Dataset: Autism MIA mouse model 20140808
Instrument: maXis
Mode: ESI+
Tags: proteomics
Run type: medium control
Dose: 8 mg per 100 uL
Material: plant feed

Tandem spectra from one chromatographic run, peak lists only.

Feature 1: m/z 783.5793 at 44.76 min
783.579[92]
781.738[16]
781.556[23]
780.548[20]
780.477[19]
779.551[19]
761.226[21]
717.831[15]
665.500[20]
650.110[16]
649.566[19]
648.554[17]
647.546[15]
612.470[20]
611.496[15]
588.333[17]
527.361[37]
479.142[16]
428.244[18]
399.254[25]
323.082[15]
318.202[16]
317.211[15]
269.124[16]
266.267[15]
265.074[17]
237.080[17]
226.971[19]
201.126[16]
185.077[19]
184.073[100]
151.112[16]
125.002[17]
118.120[20]
100.114[16]
82.891[16]

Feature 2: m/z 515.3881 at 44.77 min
515.387[100]
513.418[20]
513.343[19]
512.370[21]
510.386[12]
498.397[10]
486.432[13]
475.445[10]
471.355[10]
457.324[11]
453.766[13]
435.353[14]
384.022[11]
346.893[11]
339.147[10]
329.008[12]
325.245[10]
270.287[16]
256.164[11]
242.160[15]
234.145[12]
219.176[14]
218.147[10]
217.140[16]
216.134[14]
216.107[16]
215.111[12]
203.130[11]
189.108[13]
188.106[15]
184.071[12]
183.182[14]
166.972[10]
142.940[10]
133.097[15]
128.090[13]

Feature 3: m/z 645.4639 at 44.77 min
645.455[100]
643.561[30]
643.478[52]
643.435[69]
642.415[36]
642.344[32]
603.539[46]
597.330[32]
576.859[29]
575.385[40]
573.425[37]
530.265[35]
516.470[29]
416.400[29]
391.908[36]
373.151[33]
371.164[71]
364.287[35]
339.167[31]
339.110[39]
337.080[33]
332.294[30]
321.237[33]
302.310[30]
300.228[30]
293.201[34]
241.913[33]
235.796[39]
226.957[44]
222.143[48]
215.146[31]
210.129[29]
177.888[33]
151.085[43]
137.059[34]
129.990[36]

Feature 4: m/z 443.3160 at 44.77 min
443.309[35]
441.339[65]
441.308[100]
441.262[23]
441.107[9]
440.314[21]
429.253[15]
428.265[22]
425.270[23]
424.376[17]
419.262[24]
415.341[18]
403.218[34]
375.284[27]
373.282[19]
372.226[23]
340.180[23]
329.188[16]
324.991[23]
319.236[33]
319.034[16]
254.058[24]
230.155[23]
230.047[30]
229.028[9]
217.141[27]
198.127[22]
188.043[55]
174.942[12]
169.004[35]
151.945[30]
124.909[13]
107.081[13]

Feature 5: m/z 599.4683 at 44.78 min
599.460[100]
597.509[21]
597.447[30]
596.440[21]
596.348[21]
595.911[25]
592.687[22]
563.877[27]
562.862[22]
560.086[31]
557.411[28]
517.396[23]
498.507[24]
465.294[22]
461.292[21]
449.294[21]
431.374[25]
391.887[21]
379.188[26]
351.207[26]
341.362[21]
325.211[50]
319.229[22]
289.155[24]
275.204[22]
270.244[22]
248.161[27]
235.088[24]
229.010[34]
215.155[27]
194.990[21]
173.072[28]
167.101[27]
145.095[33]

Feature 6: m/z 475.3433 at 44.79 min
475.339[100]
473.361[32]
473.337[18]
473.291[15]
473.103[16]
472.365[18]
472.345[16]
472.245[17]
449.847[16]
438.412[18]
434.332[19]
433.342[15]
428.157[17]
407.309[20]
405.733[15]
339.179[30]
339.154[15]
308.210[24]
293.289[15]
270.981[20]
259.180[18]
258.187[49]
242.160[26]
218.152[21]
216.139[18]
205.116[18]
190.171[25]
185.079[18]
172.027[20]
171.016[23]
161.048[19]
155.017[17]
153.006[26]
151.088[19]
137.009[23]
121.015[23]

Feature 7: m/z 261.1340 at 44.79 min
251.970[49]
248.134[62]
236.098[47]
193.081[53]
191.019[89]
179.155[100]
169.016[11]

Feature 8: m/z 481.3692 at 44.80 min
481.363[98]
479.315[100]
479.267[19]
479.207[23]
478.311[27]
476.950[12]
441.332[18]
441.128[20]
440.960[14]
439.124[18]
415.276[23]
387.157[13]
387.087[10]
386.938[14]
383.125[16]
373.143[20]
371.161[14]
370.122[17]
354.941[28]
329.188[23]
322.060[21]
285.276[26]
266.079[27]
259.194[27]
245.951[21]
216.133[17]
204.149[30]
191.124[22]
144.927[24]
130.008[28]

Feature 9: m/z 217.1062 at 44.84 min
217.106[100]
215.170[21]
199.077[8]
188.133[22]
184.113[23]

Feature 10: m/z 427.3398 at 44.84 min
427.337[100]
425.401[11]
425.360[10]
425.290[12]
424.417[6]
424.274[13]
389.212[6]
386.231[11]
385.141[18]
369.277[10]
357.374[8]
357.272[12]
357.152[10]
326.304[10]
324.310[11]
312.288[15]
311.292[10]
287.714[10]
241.196[14]
231.062[10]
226.952[21]
181.091[14]
179.105[11]
174.123[20]
173.997[10]
167.068[11]
158.970[14]
151.040[14]
149.068[13]
149.041[14]
135.117[9]
135.043[11]
134.948[16]
133.058[15]
85.976[10]
66.914[17]

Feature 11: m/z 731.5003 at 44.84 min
731.510[88]
729.637[49]
729.456[49]
727.992[43]
727.761[39]
727.553[39]
727.495[38]
712.316[44]
700.270[44]
694.949[43]
694.442[47]
686.491[38]
686.437[100]
619.414[40]
593.419[39]
591.376[52]
555.938[46]
486.950[40]
461.190[42]
459.304[43]
443.270[38]
435.769[73]
419.197[45]
400.479[58]
381.271[41]
379.840[64]
376.892[54]
354.297[39]
267.076[39]
259.102[39]
249.115[50]
221.148[39]
207.210[44]
201.120[40]
195.110[51]
127.129[48]

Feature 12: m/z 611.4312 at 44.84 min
611.435[56]
609.776[44]
609.404[32]
609.396[55]
609.349[94]
608.647[31]
608.529[31]
608.446[27]
607.372[40]
591.613[37]
577.839[41]
525.285[30]
507.801[38]
472.362[32]
387.287[34]
380.297[30]
359.264[34]
338.759[29]
336.219[36]
335.213[100]
333.199[27]
319.852[28]
318.207[34]
317.204[32]
304.225[38]
276.245[49]
275.155[26]
273.081[29]
255.211[47]
247.898[34]
238.089[36]
226.950[27]
175.082[30]
135.002[30]
118.984[28]
109.103[33]

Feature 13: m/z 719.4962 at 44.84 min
719.496[100]
717.981[40]
717.477[38]
716.938[35]
716.526[34]
716.454[38]
715.525[59]
684.454[36]
682.406[39]
647.539[34]
604.420[34]
602.377[37]
600.499[34]
534.870[57]
520.782[34]
461.366[45]
461.311[42]
425.332[41]
419.213[33]
417.314[34]
411.241[36]
391.239[36]
385.263[35]
383.761[34]
372.180[36]
359.976[52]
336.216[40]
313.270[38]
306.278[34]
286.268[36]
283.017[62]
233.824[50]
203.199[45]
179.116[39]
174.937[45]
117.087[33]

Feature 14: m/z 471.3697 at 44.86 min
471.367[100]
469.387[48]
469.324[35]
468.794[22]
468.380[28]
457.711[16]
457.396[26]
453.296[26]
452.378[15]
431.230[25]
427.311[24]
425.315[24]
345.214[20]
339.154[21]
308.930[19]
307.788[26]
301.273[17]
292.259[17]
275.148[23]
265.972[18]
258.181[49]
242.156[26]
215.129[26]
206.201[21]
205.194[12]
199.153[12]
177.088[24]
172.118[17]
171.138[12]
155.030[19]
137.003[16]
132.987[19]
128.144[13]

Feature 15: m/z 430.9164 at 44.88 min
429.322[34]
429.253[23]
429.212[20]
428.339[37]
428.305[34]
425.651[9]
413.381[16]
411.366[30]
396.282[10]
363.304[32]
362.929[18]
333.202[11]
332.847[9]
332.295[19]
331.256[17]
327.217[15]
315.731[9]
311.308[23]
297.169[22]
295.946[25]
294.944[22]
291.844[17]
232.254[18]
227.952[18]
226.949[100]
221.100[31]
216.148[24]
175.124[14]
170.115[22]
169.058[22]
158.972[21]
151.039[27]
149.031[20]
134.863[21]
131.049[24]
122.051[27]

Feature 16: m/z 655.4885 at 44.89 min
655.493[100]
653.523[22]
653.442[30]
653.354[20]
643.403[20]
641.901[27]
641.538[24]
610.404[25]
605.192[23]
563.325[21]
543.325[31]
461.288[19]
453.317[21]
437.214[19]
416.952[23]
410.245[33]
407.269[19]
383.282[21]
375.171[19]
373.185[23]
342.252[20]
328.153[24]
318.196[25]
313.178[24]
297.138[22]
286.096[19]
273.107[23]
253.121[25]
245.231[29]
245.041[19]
226.957[25]
213.952[19]
202.111[26]
179.116[32]

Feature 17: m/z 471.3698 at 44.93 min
471.367[100]
469.394[15]
469.345[22]
469.306[11]
469.216[9]
467.288[12]
459.317[9]
458.286[8]
433.343[9]
426.333[10]
413.276[9]
407.145[11]
401.227[10]
400.148[8]
395.163[9]
373.159[8]
365.172[11]
339.152[16]
265.964[17]
259.118[11]
258.179[18]
242.154[14]
236.150[12]
230.116[13]
226.944[8]
217.950[10]
201.109[10]
191.075[11]
172.115[10]
172.087[13]
164.114[13]
160.113[11]
137.013[11]
129.986[8]
121.014[10]
116.054[11]

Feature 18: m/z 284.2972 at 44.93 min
284.296[100]
282.215[8]
282.137[20]
268.254[4]
268.088[17]
267.018[16]
265.233[6]
134.093[8]
120.082[24]
88.077[20]

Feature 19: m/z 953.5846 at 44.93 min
953.582[100]
951.643[31]
925.589[22]
886.710[24]
885.609[20]
869.600[19]
823.648[25]
819.299[24]
794.469[25]
791.507[23]
748.375[19]
714.786[20]
714.489[21]
713.511[19]
701.059[19]
696.480[26]
695.478[23]
599.471[19]
577.896[29]
568.881[19]
504.356[25]
491.957[21]
461.177[21]
408.165[22]
398.884[28]
381.190[22]
375.244[21]
371.165[27]
365.264[27]
318.303[26]
295.190[31]
246.182[21]
198.976[22]
197.979[22]
165.941[24]
158.960[26]

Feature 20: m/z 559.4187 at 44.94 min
559.414[100]
557.430[48]
557.412[37]
557.387[94]
557.341[24]
557.308[29]
556.435[26]
553.395[28]
541.417[34]
489.068[24]
424.118[28]
412.896[23]
376.895[28]
362.282[23]
339.070[29]
323.175[23]
316.106[25]
308.923[32]
305.156[31]
289.139[37]
283.234[26]
279.311[30]
277.178[24]
249.250[24]
240.915[29]
226.953[39]
220.132[31]
216.924[24]
216.136[30]
209.156[26]
191.152[25]
189.100[30]
158.967[34]
137.062[24]
122.100[34]
118.066[23]

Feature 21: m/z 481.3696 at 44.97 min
481.371[100]
479.301[19]
479.173[36]
474.240[27]
463.812[32]
462.998[29]
442.294[37]
440.139[28]
434.250[36]
422.195[40]
415.313[33]
405.249[25]
381.302[29]
375.240[41]
369.067[29]
362.327[33]
308.308[51]
301.180[25]
282.127[37]
254.169[36]
247.294[27]
242.120[29]
207.104[25]
202.119[45]
202.108[50]
186.098[32]
170.818[38]
168.072[34]
105.065[38]
95.076[43]
80.892[24]

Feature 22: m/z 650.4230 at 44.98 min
648.638[37]
648.469[61]
648.433[89]
647.560[100]
647.435[45]
646.935[45]
646.708[34]
645.802[35]
635.452[35]
634.530[35]
633.398[32]
630.438[34]
628.757[38]
615.442[36]
612.923[32]
609.133[36]
606.416[34]
603.530[37]
580.448[42]
537.366[36]
537.195[39]
515.887[34]
446.899[31]
389.251[45]
354.162[44]
350.299[44]
340.162[48]
333.206[44]
333.181[36]
264.262[35]
233.177[67]
226.952[85]
226.070[34]
218.150[73]
174.013[34]

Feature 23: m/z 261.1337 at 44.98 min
259.160[54]
259.108[100]
245.116[15]
245.076[54]
216.994[83]
208.104[81]
204.138[41]

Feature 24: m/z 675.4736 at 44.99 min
675.469[75]
673.941[38]
673.880[27]
673.540[37]
673.433[100]
673.359[24]
673.119[36]
672.935[97]
672.781[23]
672.556[23]
672.499[67]
672.431[87]
672.116[23]
671.436[32]
611.108[27]
607.323[24]
551.324[27]
543.124[26]
526.010[34]
513.189[31]
497.092[22]
488.830[27]
424.020[29]
423.189[22]
392.211[24]
391.258[30]
381.194[25]
373.194[24]
372.161[24]
357.167[23]
339.198[25]
335.104[31]
303.185[25]
288.189[27]
227.013[34]
184.080[26]

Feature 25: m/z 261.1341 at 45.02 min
261.130[100]
259.095[23]
258.097[27]
230.095[25]
215.126[27]
151.959[3]
123.102[28]

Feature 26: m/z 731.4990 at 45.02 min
729.535[31]
729.471[44]
729.310[43]
728.506[33]
727.545[40]
727.482[28]
694.948[27]
687.449[29]
686.441[35]
668.454[27]
617.946[35]
584.378[27]
515.304[30]
458.886[30]
421.219[38]
420.227[27]
413.309[25]
377.189[31]
376.231[36]
372.170[36]
371.167[100]
346.171[25]
325.213[33]
319.215[27]
304.975[27]
304.308[39]
296.187[38]
264.281[30]
252.185[36]
226.950[30]
214.135[33]
213.100[32]
186.103[30]
173.103[26]
143.943[29]

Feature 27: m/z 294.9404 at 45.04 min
293.208[38]
293.169[41]
277.211[11]
269.062[44]
237.080[28]
229.793[21]
228.950[21]
226.948[100]
158.966[24]
151.071[35]
146.122[5]
105.071[41]
90.977[24]

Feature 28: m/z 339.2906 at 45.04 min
339.290[67]
337.314[53]
337.266[100]
337.239[81]
337.104[72]
302.292[60]
279.121[72]
261.978[58]
252.137[68]
241.131[67]
240.131[70]
235.170[25]
206.169[100]
136.008[86]
134.099[70]

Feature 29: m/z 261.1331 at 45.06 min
261.131[100]
259.182[13]
259.140[15]
259.037[16]
248.131[15]
213.008[14]
131.106[11]
119.975[4]

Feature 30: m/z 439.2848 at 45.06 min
439.283[100]
437.360[21]
437.273[27]
437.238[41]
437.181[29]
436.383[19]
422.305[23]
412.961[15]
405.301[24]
399.242[18]
398.733[10]
392.763[29]
383.679[29]
372.158[44]
371.670[12]
371.167[34]
361.347[19]
342.414[30]
328.947[23]
284.078[9]
266.904[36]
195.176[27]
175.037[19]
165.086[27]
161.023[25]
158.965[28]
129.981[29]
109.099[34]

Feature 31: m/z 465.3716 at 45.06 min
465.372[100]
463.345[33]
463.309[62]
463.276[22]
463.165[19]
462.335[19]
460.814[19]
457.413[17]
446.277[29]
445.366[20]
405.217[25]
399.186[17]
380.340[19]
369.204[12]
361.219[22]
355.087[24]
348.221[17]
297.114[25]
295.197[18]
286.288[19]
280.166[16]
278.189[19]
266.115[17]
265.956[22]
256.180[19]
251.159[16]
247.194[22]
244.979[17]
225.120[20]
216.134[23]
172.100[26]
169.053[15]
168.061[16]
137.061[29]
112.934[20]
105.065[23]

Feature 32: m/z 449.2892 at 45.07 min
449.284[13]
447.770[6]
447.366[8]
447.351[5]
447.285[49]
447.171[5]
446.361[5]
419.926[6]
417.232[6]
404.276[6]
403.288[7]
403.276[6]
403.261[7]
383.303[12]
382.302[24]
381.298[100]
377.216[6]
369.239[5]
356.246[7]
347.824[7]
329.253[6]
312.119[6]
301.211[7]
295.190[8]
287.147[7]
274.127[6]
262.903[10]
260.236[8]
244.254[5]
243.931[5]
242.929[6]
224.813[7]
217.147[6]
216.126[8]
215.126[7]
145.098[9]

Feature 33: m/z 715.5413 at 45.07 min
713.888[38]
713.541[32]
713.463[51]
712.515[40]
711.482[36]
698.460[31]
689.918[31]
673.328[37]
650.435[33]
648.566[100]
647.556[93]
621.471[34]
514.131[33]
495.417[31]
444.208[39]
433.931[41]
430.932[34]
407.129[37]
399.206[30]
398.872[33]
365.279[32]
359.297[37]
358.307[33]
356.423[49]
343.744[29]
335.228[32]
334.213[39]
333.224[34]
319.951[51]
307.847[39]
284.299[29]
253.156[35]
238.943[31]
226.965[31]
196.089[34]
133.088[52]

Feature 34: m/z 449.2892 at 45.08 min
447.375[11]
447.357[7]
447.290[40]
446.319[7]
432.685[6]
415.256[8]
403.291[7]
403.238[6]
403.202[7]
390.232[7]
385.391[7]
384.301[8]
383.298[8]
382.301[48]
381.298[100]
380.219[7]
358.193[7]
332.814[8]
332.176[6]
329.235[7]
328.135[6]
315.170[7]
263.955[7]
262.187[7]
239.214[7]
217.141[6]
216.142[10]
214.120[8]
200.182[7]
188.102[15]
188.046[13]
179.137[7]
177.104[7]
176.044[10]
173.085[7]
172.082[9]

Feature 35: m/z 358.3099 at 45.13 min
358.308[100]
356.220[16]
342.304[23]
342.238[8]
341.903[6]
341.331[22]
341.308[36]
341.215[12]
339.158[19]
334.307[17]
324.170[22]
319.279[11]
316.357[11]
316.152[16]
300.211[7]
296.336[24]
292.109[5]
289.124[23]
276.159[19]
268.296[15]
267.270[87]
250.265[10]
228.183[13]
173.061[21]
131.088[20]
126.137[16]
102.111[25]

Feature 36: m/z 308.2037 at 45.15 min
308.202[100]
306.160[7]
294.282[6]
293.188[7]
292.167[7]
277.188[10]
276.180[14]
265.136[14]
258.036[6]
252.141[6]
251.167[8]
251.134[9]
250.234[6]
250.158[9]
250.123[34]
249.982[4]
249.116[10]
238.113[7]
237.114[23]
234.127[14]
229.119[6]
228.144[9]
224.127[10]
221.121[16]
219.118[9]
209.117[12]
209.087[3]
207.110[9]
195.076[9]
193.009[6]
175.216[12]
129.064[6]
107.928[8]

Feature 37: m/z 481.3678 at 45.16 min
479.412[35]
479.346[100]
479.304[64]
479.260[39]
467.249[33]
462.442[38]
461.322[38]
449.080[30]
448.717[27]
443.345[41]
442.127[28]
441.253[34]
385.313[27]
382.303[43]
381.296[93]
338.253[38]
328.233[27]
312.186[34]
297.213[38]
295.129[37]
288.186[27]
281.933[31]
271.758[32]
271.243[45]
266.251[28]
250.901[32]
245.159[43]
242.120[35]
229.170[38]
202.127[35]
201.109[28]
188.114[38]
179.987[37]
173.095[46]
118.055[38]

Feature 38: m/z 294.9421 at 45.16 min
293.200[36]
239.091[33]
237.157[15]
226.983[20]
226.959[29]
197.079[29]
188.914[5]
158.962[100]
137.071[34]

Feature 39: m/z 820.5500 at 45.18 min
820.540[100]
818.688[49]
818.599[40]
818.539[77]
818.505[39]
818.408[40]
817.616[57]
817.553[54]
816.686[37]
810.146[41]
764.500[35]
763.428[37]
762.484[41]
756.524[38]
707.471[41]
682.129[44]
653.110[39]
638.479[37]
637.476[94]
635.456[37]
598.575[35]
504.663[38]
503.449[35]
494.253[36]
488.847[35]
464.252[35]
433.798[48]
404.184[48]
382.335[35]
370.283[41]
357.253[40]
282.063[40]
186.073[51]
184.071[80]
130.160[36]
129.981[36]

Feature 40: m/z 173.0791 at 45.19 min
173.083[100]
170.104[24]
160.110[27]
159.093[37]
158.977[21]
156.076[33]
150.973[58]
148.975[26]
145.088[9]
145.038[16]
132.959[24]
105.908[12]
